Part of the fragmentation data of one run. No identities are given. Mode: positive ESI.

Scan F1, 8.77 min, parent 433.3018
90.9738 [7]; 98.9833 [25]; 167.0724 [6]; 178.9986 [7]; 182.9948 [5]; 190.9095 [4]; 194.9982 [9]; 195.9920 [4]; 197.0120 [31]; 197.9775 [3]; 198.0108 [7]; 198.9956 [9]; 210.9883 [5]; 212.9668 [4]; 213.0090 [26]; 214.0091 [8]; 214.9863 [8]; 215.0236 [6]; 216.9800 [7]; 216.9980 [5]; 229.0031 [23]; 230.0015 [4]; 230.9992 [7]; 232.9964 [5]; 241.1008 [5]; 247.0134 [12]; 248.0213 [4]; 249.0083 [4]; 282.1084 [9]; 283.0869 [8]; 285.1008 [4]; 298.0757 [3]; 339.9735 [5]; 366.1956 [4]; 431.3645 [4]; 433.2968 [100]

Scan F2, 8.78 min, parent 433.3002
98.9851 [16]; 116.9912 [4]; 151.0244 [6]; 162.9684 [3]; 164.9699 [5]; 170.0274 [4]; 175.1470 [6]; 178.9999 [4]; 182.9703 [3]; 194.9974 [13]; 196.9721 [6]; 197.0113 [38]; 198.9924 [10]; 210.9893 [4]; 213.0072 [19]; 214.9894 [9]; 215.0166 [3]; 215.9842 [9]; 219.0013 [3]; 221.1351 [4]; 229.0007 [20]; 230.0035 [3]; 231.0133 [10]; 233.0009 [6]; 234.9909 [4]; 247.0070 [4]; 249.0091 [6]; 264.1069 [5]; 267.0900 [5]; 271.1680 [5]; 281.1112 [5]; 285.1151 [4]; 414.2911 [3]; 415.2307 [4]; 431.1898 [5]; 433.2988 [100]

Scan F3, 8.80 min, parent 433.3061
98.9832 [29]; 133.0805 [7]; 178.1641 [4]; 178.9745 [5]; 180.9815 [23]; 182.9966 [18]; 184.9924 [7]; 194.9940 [24]; 196.9854 [13]; 197.0131 [33]; 198.9904 [14]; 210.9929 [8]; 212.9685 [5]; 213.0048 [17]; 214.9908 [11]; 216.9994 [5]; 229.0007 [31]; 230.0055 [6]; 230.9876 [7]; 232.9987 [21]; 247.0108 [23]; 249.0100 [6]; 249.0820 [4]; 251.0614 [4]; 267.0872 [20]; 267.1665 [4]; 268.2243 [4]; 281.1022 [9]; 289.1005 [6]; 300.0829 [12]; 302.0921 [4]; 313.1376 [5]; 322.8256 [6]; 355.1088 [7]; 366.9762 [4]; 433.3001 [100]

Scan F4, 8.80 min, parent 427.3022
183.1371 [9]; 213.0732 [8]; 285.0626 [5]; 307.0443 [9]; 319.3010 [7]; 385.1592 [7]; 388.8207 [7]; 389.7204 [8]; 410.3978 [10]; 425.2896 [13]; 427.3061 [100]

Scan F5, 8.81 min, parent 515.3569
87.0423 [9]; 135.1161 [11]; 171.1408 [7]; 190.8995 [12]; 203.0951 [5]; 203.1239 [6]; 208.9047 [7]; 258.0899 [7]; 288.8335 [7]; 303.0217 [9]; 308.8291 [8]; 325.1305 [9]; 413.1955 [7]; 467.3617 [9]; 475.3999 [6]; 499.8995 [5]; 507.9201 [8]; 512.3893 [6]; 513.2319 [10]; 513.2911 [6]; 513.3653 [11]; 515.3600 [100]

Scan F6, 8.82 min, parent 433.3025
98.9825 [21]; 151.0258 [3]; 164.9815 [7]; 180.0012 [4]; 180.9841 [3]; 182.9999 [3]; 190.9032 [5]; 194.9975 [14]; 196.9803 [4]; 197.0130 [7]; 198.0143 [4]; 198.9929 [8]; 201.0092 [3]; 210.9893 [2]; 213.0050 [7]; 214.0042 [3]; 214.9861 [9]; 215.9835 [4]; 216.9887 [3]; 217.0020 [3]; 227.1974 [2]; 228.8904 [3]; 229.0034 [20]; 231.0107 [5]; 237.1823 [3]; 247.0135 [10]; 263.8302 [2]; 267.0857 [6]; 268.0869 [3]; 281.0800 [3]; 281.1093 [3]; 283.0794 [5]; 285.0844 [2]; 352.1880 [3]; 431.2562 [3]; 433.3003 [100]

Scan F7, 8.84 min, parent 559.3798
117.0910 [11]; 122.0980 [13]; 123.1171 [11]; 132.1034 [11]; 145.0857 [8]; 164.0857 [9]; 175.1330 [11]; 190.9061 [37]; 191.9016 [8]; 208.9125 [7]; 221.1521 [15]; 232.1317 [12]; 258.9973 [8]; 275.2088 [8]; 285.1453 [14]; 290.8295 [9]; 301.1653 [9]; 305.1627 [10]; 336.8833 [11]; 342.7261 [8]; 352.0354 [12]; 385.0390 [8]; 413.2840 [12]; 456.2789 [8]; 497.1248 [11]; 503.2856 [9]; 514.7485 [12]; 515.3135 [9]; 542.2281 [8]; 554.3710 [8]; 556.3661 [49]; 556.5256 [9]; 556.9029 [10]; 557.3075 [7]; 557.3701 [20]; 559.3879 [100]

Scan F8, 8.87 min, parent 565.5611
112.0828 [9]; 175.1418 [13]; 177.1191 [8]; 198.2165 [6]; 223.9036 [10]; 248.9642 [6]; 281.2985 [8]; 282.2318 [13]; 282.2805 [47]; 283.2935 [10]; 295.3046 [9]; 299.2032 [11]; 299.3106 [7]; 309.2745 [12]; 309.3311 [13]; 310.3106 [76]; 311.2279 [8]; 311.3088 [16]; 327.3213 [7]; 328.3516 [13]; 341.2634 [12]; 342.7725 [13]; 368.0396 [8]; 393.9897 [10]; 394.1083 [6]; 427.1619 [9]; 432.1464 [7]; 487.1280 [6]; 521.5113 [12]; 549.2872 [7]; 562.3193 [16]; 563.3682 [34]; 563.5168 [7]; 563.5665 [10]; 565.5638 [100]

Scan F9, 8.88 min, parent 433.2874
82.9418 [11]; 98.9857 [39]; 119.0851 [18]; 164.9832 [19]; 178.9993 [39]; 180.9553 [14]; 180.9848 [41]; 182.9939 [10]; 190.9088 [12]; 194.9955 [24]; 197.0132 [100]; 198.9919 [18]; 199.9828 [11]; 200.9960 [24]; 202.9964 [15]; 210.9895 [17]; 212.8743 [11]; 213.0049 [66]; 214.9895 [64]; 215.9903 [21]; 216.9718 [15]; 229.0036 [74]; 229.9995 [28]; 230.9942 [15]; 231.0246 [24]; 247.0140 [44]; 248.0089 [26]; 267.0846 [29]; 271.0031 [12]; 278.1855 [14]; 282.1100 [10]; 283.0821 [17]; 285.0941 [13]; 297.1264 [15]; 301.0966 [22]; 430.1893 [10]

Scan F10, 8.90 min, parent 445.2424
117.0882 [8]; 122.0708 [8]; 159.1180 [15]; 167.0528 [8]; 184.8876 [7]; 225.0390 [10]; 241.8858 [6]; 272.0721 [6]; 306.0802 [7]; 342.1950 [7]; 357.1980 [5]; 399.2528 [12]; 400.2364 [10]; 443.3092 [11]; 443.3447 [34]; 445.2380 [100]

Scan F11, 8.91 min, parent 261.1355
112.0449 [76]; 159.1152 [76]; 190.8812 [71]; 220.1911 [76]; 220.8700 [74]; 231.0288 [53]; 231.0480 [100]

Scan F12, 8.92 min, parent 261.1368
81.0252 [100]; 130.0611 [60]; 159.1243 [63]; 189.0754 [69]; 190.0532 [77]; 217.0392 [71]; 220.8650 [60]; 224.2109 [63]

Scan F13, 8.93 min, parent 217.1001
142.0801 [42]; 176.0858 [100]; 176.7969 [48]

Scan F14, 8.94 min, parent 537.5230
87.0440 [8]; 99.0787 [10]; 117.0919 [20]; 131.0578 [10]; 143.8364 [12]; 162.9045 [7]; 176.0527 [12]; 186.1222 [12]; 203.0520 [8]; 214.9998 [11]; 223.0597 [5]; 253.0371 [6]; 254.2593 [10]; 264.2841 [9]; 281.2881 [8]; 282.2802 [100]; 283.2854 [41]; 285.0059 [8]; 299.3155 [24]; 300.3119 [7]; 309.1018 [5]; 327.1047 [6]; 328.2708 [5]; 339.3521 [9]; 355.0563 [7]; 364.1707 [10]; 365.1692 [5]; 365.2465 [8]; 379.2143 [5]; 411.2665 [7]; 489.9605 [9]; 494.9479 [6]; 497.2633 [7]; 499.2812 [12]; 513.6666 [5]; 535.3226 [14]

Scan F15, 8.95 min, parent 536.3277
87.0413 [10]; 89.0552 [11]; 99.0820 [8]; 110.0709 [11]; 139.1244 [7]; 140.0702 [10]; 149.1312 [8]; 162.9133 [8]; 175.1311 [14]; 175.1555 [10]; 186.1284 [22]; 234.2324 [7]; 251.0569 [9]; 253.0390 [27]; 253.0648 [8]; 254.2449 [8]; 255.1628 [9]; 269.9777 [8]; 281.2973 [19]; 282.2773 [100]; 283.2795 [20]; 290.2079 [7]; 299.3018 [10]; 300.3117 [9]; 308.1229 [7]; 310.1264 [12]; 365.1155 [7]; 365.1666 [29]; 371.0403 [7]; 421.2245 [15]; 475.2808 [11]; 477.2963 [27]; 499.0000 [12]; 516.4360 [8]; 519.1708 [13]; 534.3950 [7]

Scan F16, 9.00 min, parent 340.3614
97.1000 [11]; 109.0791 [8]; 119.0075 [12]; 157.0289 [11]; 205.1577 [9]; 257.2679 [8]; 271.1305 [6]; 322.3152 [9]; 336.3730 [7]; 338.3359 [50]; 340.3596 [100]

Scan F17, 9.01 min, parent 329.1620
148.0840 [51]; 181.9488 [34]; 222.0329 [49]; 234.8971 [31]; 268.2081 [59]; 270.9883 [38]; 272.8690 [38]; 273.1067 [33]; 283.1578 [100]; 283.2100 [36]; 306.9041 [57]; 308.8124 [39]; 327.1974 [39]; 327.2555 [66]

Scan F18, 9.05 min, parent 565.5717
82.0304 [9]; 87.0428 [8]; 98.8859 [7]; 99.0779 [8]; 154.0843 [8]; 161.0789 [12]; 175.1347 [10]; 266.2436 [7]; 267.0333 [7]; 272.8593 [7]; 273.1862 [12]; 281.2519 [12]; 281.2948 [12]; 282.2810 [81]; 283.2994 [11]; 289.2840 [7]; 299.3047 [35]; 309.3263 [15]; 310.3140 [87]; 327.3132 [9]; 327.3374 [15]; 342.2285 [9]; 381.3214 [9]; 396.2141 [10]; 436.4008 [9]; 451.1906 [8]; 521.5111 [8]; 523.6519 [9]; 545.8746 [8]; 546.3734 [7]; 546.4805 [7]; 562.3227 [11]; 562.3824 [7]; 563.3604 [17]; 563.4434 [9]; 565.5676 [100]

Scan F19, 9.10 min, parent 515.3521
98.9838 [10]; 151.0486 [9]; 169.7948 [12]; 171.0171 [9]; 173.0948 [10]; 185.1909 [6]; 190.8969 [14]; 208.9059 [8]; 251.0424 [6]; 285.0199 [8]; 290.8186 [23]; 291.8395 [10]; 308.8060 [6]; 308.8389 [8]; 353.2370 [11]; 407.3970 [8]; 410.7568 [8]; 412.3119 [6]; 432.3594 [8]; 495.0797 [9]; 510.9572 [9]; 512.3965 [6]; 512.5011 [8]; 515.3566 [100]

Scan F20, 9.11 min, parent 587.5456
87.0430 [15]; 117.0902 [7]; 151.1455 [8]; 154.0901 [17]; 164.9223 [9]; 178.1218 [6]; 197.1848 [6]; 205.1578 [7]; 206.1414 [10]; 244.9251 [8]; 245.9352 [6]; 249.1761 [5]; 249.8596 [7]; 256.9776 [7]; 258.8909 [7]; 287.9431 [8]; 290.0157 [5]; 310.3049 [9]; 326.0535 [8]; 353.2288 [7]; 370.7426 [5]; 416.9458 [6]; 455.9995 [20]; 509.9283 [9]; 528.7725 [7]; 529.2560 [6]; 537.9939 [10]; 558.0123 [19]; 559.1206 [6]; 560.3634 [6]; 569.4186 [7]; 584.2327 [6]; 585.3636 [8]; 585.4317 [7]; 585.4698 [8]; 587.5537 [100]

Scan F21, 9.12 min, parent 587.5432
81.0307 [4]; 82.9336 [4]; 133.0779 [4]; 139.0689 [5]; 183.9550 [6]; 189.1292 [4]; 201.9619 [3]; 210.9204 [4]; 212.9182 [5]; 219.9146 [6]; 223.9340 [7]; 226.9145 [6]; 243.9438 [4]; 246.9402 [4]; 249.8587 [4]; 254.9263 [4]; 285.8232 [6]; 296.3559 [3]; 310.3075 [3]; 319.0337 [4]; 356.2389 [4]; 387.0021 [4]; 391.9854 [5]; 421.7498 [6]; 455.9452 [3]; 475.9953 [6]; 513.8635 [5]; 541.4601 [4]; 542.0054 [4]; 558.0161 [22]; 567.4354 [3]; 570.3159 [4]; 585.0879 [3]; 585.2615 [4]; 585.4631 [5]; 587.5475 [100]

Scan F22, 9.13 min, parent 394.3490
157.1298 [6]; 195.0847 [5]; 195.1196 [8]; 223.1155 [6]; 239.1531 [10]; 322.2641 [8]; 323.2844 [10]; 324.2558 [9]; 347.1946 [8]; 376.1302 [7]; 377.3148 [7]; 378.0046 [7]; 394.3502 [100]

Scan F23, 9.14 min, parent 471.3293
85.1008 [8]; 171.0168 [7]; 173.0199 [5]; 184.1370 [5]; 185.1472 [7]; 189.9730 [6]; 241.9713 [5]; 296.1204 [5]; 301.0099 [6]; 301.1490 [6]; 302.8044 [5]; 355.2568 [4]; 378.8186 [4]; 379.3000 [6]; 428.8793 [5]; 468.5321 [6]; 471.3320 [100]

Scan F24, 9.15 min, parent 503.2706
123.1175 [23]; 128.1087 [36]; 138.0519 [30]; 138.0881 [29]; 162.0129 [25]; 175.1326 [50]; 217.1590 [34]; 233.1757 [34]; 282.2848 [42]; 284.8067 [39]; 308.0969 [21]; 325.9687 [25]; 334.1204 [37]; 352.1871 [27]; 399.1581 [26]; 399.2286 [27]; 415.0169 [31]; 419.3243 [45]; 457.2833 [55]; 457.3275 [32]; 476.0995 [23]; 484.3650 [30]; 500.3607 [26]; 501.2352 [26]; 501.3320 [100]; 501.4185 [26]

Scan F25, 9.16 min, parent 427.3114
117.0908 [78]; 157.1238 [62]; 179.1396 [92]; 225.0433 [65]; 243.2922 [84]; 284.7999 [57]; 299.1208 [54]; 317.1967 [59]; 329.0882 [100]; 371.3665 [70]

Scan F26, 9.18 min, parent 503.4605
79.0527 [49]; 109.0991 [55]; 123.1225 [28]; 157.1284 [64]; 162.9046 [43]; 192.2413 [31]; 231.2049 [36]; 318.9949 [39]; 331.7645 [24]; 335.2624 [45]; 390.3385 [24]; 393.2940 [27]; 397.2038 [27]; 399.2295 [43]; 400.2247 [24]; 423.3843 [25]; 437.1720 [34]; 457.2803 [58]; 485.3444 [43]; 491.7911 [25]; 501.3283 [100]

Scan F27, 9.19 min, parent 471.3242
121.1002 [82]; 134.0898 [68]; 155.0211 [68]; 190.8936 [61]; 199.1508 [68]; 251.0462 [86]; 251.1197 [86]; 283.1572 [86]; 284.8047 [57]; 311.1394 [79]; 350.2404 [68]; 381.9937 [79]; 407.8915 [100]; 432.9586 [79]; 469.3208 [68]

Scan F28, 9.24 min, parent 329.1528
80.9478 [81]; 98.9817 [67]; 121.1088 [81]; 167.1031 [69]; 227.1068 [57]; 232.9233 [83]; 236.9571 [62]; 267.1240 [86]; 282.2370 [62]; 283.1459 [38]; 283.1788 [57]; 310.3139 [100]; 327.2758 [74]

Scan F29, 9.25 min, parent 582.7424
80.9464 [39]; 81.0315 [47]; 87.0425 [89]; 115.0731 [32]; 118.0925 [51]; 176.1392 [38]; 183.1680 [45]; 229.1485 [61]; 252.2323 [31]; 282.2772 [41]; 289.9345 [49]; 295.1982 [34]; 295.2721 [39]; 296.2643 [100]; 309.3409 [59]; 311.3123 [39]; 324.2933 [78]; 331.7332 [53]; 349.9603 [39]; 389.2404 [46]; 399.2317 [32]; 411.9432 [41]; 423.2380 [32]; 428.2713 [32]; 433.9669 [34]; 475.9826 [31]; 476.0112 [47]; 558.0250 [65]; 559.3718 [42]; 574.3806 [41]; 579.5479 [100]; 579.8969 [31]; 580.5585 [73]

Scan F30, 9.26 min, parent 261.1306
116.8735 [9]; 147.0808 [6]; 155.0322 [9]; 208.8842 [8]; 244.1176 [6]; 245.1604 [5]; 261.1313 [100]

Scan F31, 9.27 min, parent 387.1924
87.0431 [5]; 111.0790 [3]; 112.0838 [4]; 137.1165 [4]; 143.0692 [6]; 198.1103 [3]; 226.0431 [3]; 231.1327 [5]; 240.0763 [3]; 296.2982 [4]; 314.3447 [6]; 330.1538 [5]; 338.3317 [4]; 339.3466 [11]; 341.1938 [4]; 342.2010 [4]; 342.7322 [3]; 344.9860 [3]; 345.9728 [4]; 353.2216 [3]; 385.2632 [20]; 387.1979 [100]

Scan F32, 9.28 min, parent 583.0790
81.0287 [21]; 87.0430 [58]; 88.0479 [22]; 115.0769 [28]; 116.0793 [23]; 117.0918 [55]; 133.0843 [21]; 146.0752 [27]; 157.1177 [27]; 175.1388 [25]; 203.1331 [34]; 233.1789 [30]; 243.9380 [37]; 247.0464 [23]; 248.1662 [31]; 268.9955 [34]; 273.1664 [23]; 274.0943 [25]; 299.3129 [36]; 310.3128 [100]; 313.3195 [30]; 331.2318 [24]; 337.1904 [21]; 408.2416 [24]; 461.3688 [21]; 523.2942 [37]; 544.1568 [26]; 557.8142 [37]; 557.9674 [26]; 571.3275 [23]; 579.4895 [28]; 580.4113 [32]; 581.2635 [35]; 581.5450 [24]

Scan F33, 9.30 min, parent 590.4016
175.1293 [3]; 176.1328 [3]; 215.1431 [3]; 308.2997 [2]; 310.3098 [12]; 327.3427 [2]; 351.2104 [3]; 355.9915 [2]; 409.2666 [2]; 497.3501 [3]; 565.8986 [2]; 583.0752 [3]; 587.4152 [2]; 587.5487 [100]; 588.3803 [3]; 588.5521 [57]; 590.3987 [8]

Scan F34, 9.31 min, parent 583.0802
87.0450 [48]; 90.9773 [34]; 101.0929 [35]; 103.0549 [31]; 117.0894 [100]; 134.1031 [31]; 140.0786 [34]; 158.1263 [40]; 228.8172 [47]; 233.1789 [34]; 235.1625 [51]; 239.2327 [35]; 244.1665 [73]; 245.9373 [48]; 246.9816 [33]; 261.9668 [39]; 287.9511 [37]; 288.9393 [37]; 306.2032 [75]; 310.3161 [49]; 314.9275 [34]; 323.3242 [41]; 393.9765 [46]; 400.7585 [34]; 447.2945 [61]; 466.2995 [37]; 487.3240 [34]; 489.3630 [36]; 523.3877 [40]; 558.0245 [73]; 572.4016 [34]; 572.9094 [42]; 579.5186 [78]; 580.4069 [52]; 580.5236 [35]; 581.2808 [99]

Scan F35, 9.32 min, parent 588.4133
81.0278 [16]; 82.0339 [16]; 87.0440 [16]; 117.0897 [23]; 147.1157 [14]; 154.0806 [21]; 175.1303 [14]; 197.0151 [14]; 203.1316 [16]; 225.1283 [14]; 247.8291 [17]; 265.1029 [14]; 273.6962 [18]; 284.2779 [15]; 286.8633 [35]; 299.2299 [17]; 310.3054 [23]; 325.3189 [24]; 352.2346 [25]; 380.7507 [14]; 383.1434 [14]; 397.3452 [16]; 402.9520 [16]; 417.1616 [20]; 420.9325 [19]; 429.2885 [19]; 475.9956 [23]; 558.0239 [65]; 580.4131 [18]; 586.0432 [100]; 586.4019 [14]; 586.5179 [17]

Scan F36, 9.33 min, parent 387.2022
109.0987 [6]; 129.0704 [5]; 136.1430 [6]; 138.9071 [5]; 162.9052 [4]; 198.1848 [4]; 217.1655 [5]; 255.1178 [4]; 287.1384 [6]; 316.9865 [3]; 321.7301 [6]; 341.1908 [9]; 342.1978 [5]; 343.2154 [3]; 384.2810 [4]; 385.0701 [5]; 385.2565 [29]; 387.1978 [100]

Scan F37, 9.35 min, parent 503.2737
115.0757 [7]; 134.9982 [12]; 140.0699 [6]; 155.1772 [8]; 173.0104 [12]; 208.8901 [8]; 209.9106 [8]; 250.0121 [7]; 285.8199 [7]; 319.1885 [5]; 336.9747 [10]; 338.9754 [6]; 339.0023 [7]; 369.1032 [9]; 387.0373 [7]; 399.1945 [12]; 438.4315 [6]; 445.1261 [6]; 457.2853 [17]; 458.2680 [6]; 458.3304 [6]; 460.9536 [9]; 487.5012 [7]; 500.3429 [8]; 501.1845 [6]; 501.2993 [6]; 501.3278 [11]; 501.3619 [13]; 503.2804 [100]

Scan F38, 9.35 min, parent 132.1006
86.0951 [100]; 87.0974 [12]; 121.9643 [13]; 132.1026 [57]

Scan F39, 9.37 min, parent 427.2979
100.0750 [4]; 117.0966 [6]; 131.1069 [7]; 195.0617 [8]; 247.1603 [4]; 259.1309 [6]; 295.1513 [4]; 353.2347 [4]; 365.1995 [3]; 380.3000 [3]; 385.3476 [4]; 395.3686 [5]; 399.9943 [5]; 408.1131 [6]; 425.2029 [5]; 425.2788 [11]; 427.3037 [100]

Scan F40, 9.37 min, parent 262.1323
146.0949 [63]; 170.0623 [66]; 204.8880 [71]; 207.0926 [54]; 218.1900 [51]; 226.8928 [54]; 236.1988 [69]; 242.0386 [71]; 244.1230 [100]; 246.0908 [60]; 260.1637 [51]

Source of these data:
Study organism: Homo sapiens
MS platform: maXis
Study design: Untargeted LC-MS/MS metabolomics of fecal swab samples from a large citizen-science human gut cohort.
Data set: AmericanGut3K dataset
Tags: Fecal
